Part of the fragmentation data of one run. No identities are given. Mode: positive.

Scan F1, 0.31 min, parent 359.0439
62.9824 0.06
132.0032 0.07
134.0188 0.03
138.0525 0.04
146.0187 0.03
199.9905 0.16
204.0242 0.12
255.0326 0.07
257.0481 0.06
269.0482 0.49
287.0587 0.15
301.0381 0.13
315.0537 0.04
359.0435 1.00

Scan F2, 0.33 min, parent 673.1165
132.0033 0.03
199.9908 0.06
203.0763 0.03
204.0240 0.11
217.0559 0.03
221.0881 0.02
233.0506 0.03
247.0670 0.03
279.0566 0.04
315.0796 0.58
337.0616 1.00
359.0430 0.04
381.0253 0.35
673.1158 0.04

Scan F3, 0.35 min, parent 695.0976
52.0499 0.05
58.0500 0.06
269.0478 0.28
287.0595 0.09
305.9896 0.08
315.0797 0.32
337.0623 0.69
359.0433 1.00
386.3721 0.08
403.0067 0.20
435.9196 0.08
512.3348 0.08
638.4768 0.08
695.0959 0.15

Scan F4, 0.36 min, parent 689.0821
52.8966 0.02
66.8811 0.02
78.0356 0.03
161.9711 0.03
182.0415 0.07
208.8368 0.03
315.0429 0.05
315.0797 1.00
337.0615 0.03
353.0352 0.24
396.9929 0.15
492.4775 0.03

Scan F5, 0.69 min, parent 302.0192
70.0658 0.16
99.0922 0.09
112.0998 1.00
114.9352 0.07
116.9511 0.09
130.9667 0.07
132.9459 0.10
162.0085 0.07
174.0090 0.08
217.0276 0.20
229.9995 0.07
243.0063 0.07
258.0297 0.08
302.0201 0.19

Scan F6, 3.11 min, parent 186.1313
61.0111 0.31
75.0267 0.26
77.0058 0.09
79.0216 0.45
84.9603 0.14
93.0372 0.42
94.9509 0.05
95.0164 0.19
107.0527 0.09
127.0932 0.08
145.1042 0.19
163.1147 1.00
166.0266 0.05
175.0322 0.06

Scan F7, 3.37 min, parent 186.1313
61.0112 0.40
62.9906 0.07
75.0267 0.21
77.0062 0.12
79.0216 0.50
84.9604 0.12
93.0372 0.52
95.0164 0.20
107.0530 0.12
127.0939 0.08
145.1044 0.28
163.1149 1.00
175.0326 0.06
181.1264 0.05

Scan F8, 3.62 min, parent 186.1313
61.0111 0.45
62.9904 0.07
75.0267 0.24
77.0060 0.12
79.0216 0.43
84.9602 0.07
93.0370 0.47
95.0164 0.28
107.0525 0.14
121.0679 0.06
127.0939 0.06
145.1043 0.22
163.1148 1.00
181.1251 0.05

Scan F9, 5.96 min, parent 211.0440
57.0707 0.06
74.9858 0.06
119.9573 1.00
137.9677 0.36
151.0109 0.09
152.0068 0.60
168.0765 0.10
169.9835 0.07
187.9932 0.11

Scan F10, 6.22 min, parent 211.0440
61.9526 0.03
69.0709 0.04
119.9573 1.00
120.9652 0.07
137.9675 0.29
151.0117 0.10
152.0065 0.53
168.0766 0.06
169.0802 0.06
169.9842 0.11
187.9948 0.15
194.0176 0.05

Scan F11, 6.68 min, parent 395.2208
116.9721 0.34
131.0004 0.19
145.0156 0.23
158.9951 0.37
173.0108 0.52
174.9896 0.61
177.0055 0.41
185.0101 0.21
187.0267 0.22
189.0054 0.73
203.0205 0.24
313.1674 0.45
331.1778 1.00
349.1879 0.51

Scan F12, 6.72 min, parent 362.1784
71.9412 0.05
203.0248 0.06
293.1634 0.07
339.1616 1.00
353.1380 0.08

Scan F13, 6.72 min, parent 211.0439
74.0245 0.03
76.9454 0.03
82.0270 0.03
119.9572 0.85
120.9656 0.03
137.9675 0.30
150.0669 0.03
151.0115 0.15
152.0066 1.00
168.0770 0.07
169.0804 0.08
169.9840 0.09
170.0309 0.05
187.9952 0.13

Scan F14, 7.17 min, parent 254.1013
152.0069 0.17
180.9611 0.16
195.0123 1.00
252.2566 0.18
254.1017 0.70

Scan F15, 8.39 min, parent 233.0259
60.0196 0.05
83.0609 0.07
87.9776 0.68
104.0086 1.00
105.0039 0.11
147.0144 0.27
150.0663 0.21
151.0699 0.06

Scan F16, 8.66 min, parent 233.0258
83.0610 0.06
87.9775 0.46
104.0086 1.00
105.0039 0.18
114.8503 0.04
147.0141 0.25
148.0869 0.07
150.0663 0.18
151.0696 0.05
153.1136 0.05
174.7880 0.06

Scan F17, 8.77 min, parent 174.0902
50.9022 0.05
76.8775 0.08
92.0375 0.11
103.1022 0.05
133.0634 0.17
147.0784 0.07
174.0898 1.00

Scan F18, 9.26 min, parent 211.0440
76.8745 0.07
89.0078 0.06
115.1470 0.06
151.0119 0.14
152.0067 1.00
153.0827 0.07
170.0303 0.28

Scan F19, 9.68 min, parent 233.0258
87.9776 0.54
104.0085 1.00
105.0037 0.12
147.0137 0.30
150.0657 0.09

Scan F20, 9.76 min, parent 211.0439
90.9422 0.07
119.1184 0.06
151.0114 0.13
152.0065 1.00
169.0800 0.12
170.0299 0.39

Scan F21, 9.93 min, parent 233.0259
56.0688 0.04
83.0607 0.07
87.9776 0.68
90.0275 0.05
104.0086 1.00
105.0041 0.09
140.8971 0.05
147.0137 0.28

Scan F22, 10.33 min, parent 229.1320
76.8956 0.09
129.8477 0.06
147.0663 0.11
147.0790 0.17
187.0974 0.39
188.1056 1.00

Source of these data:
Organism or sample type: Homo sapiens
Mass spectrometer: Q Exactive
Sample: treatment: anti-inflammatory diet; clinical group: rheumatoid arthritis; extract: methanol-water (1:1); time: visit T3; material: blood plasma; method: C18 reverse phase, ESI positive, Q Exactive
Data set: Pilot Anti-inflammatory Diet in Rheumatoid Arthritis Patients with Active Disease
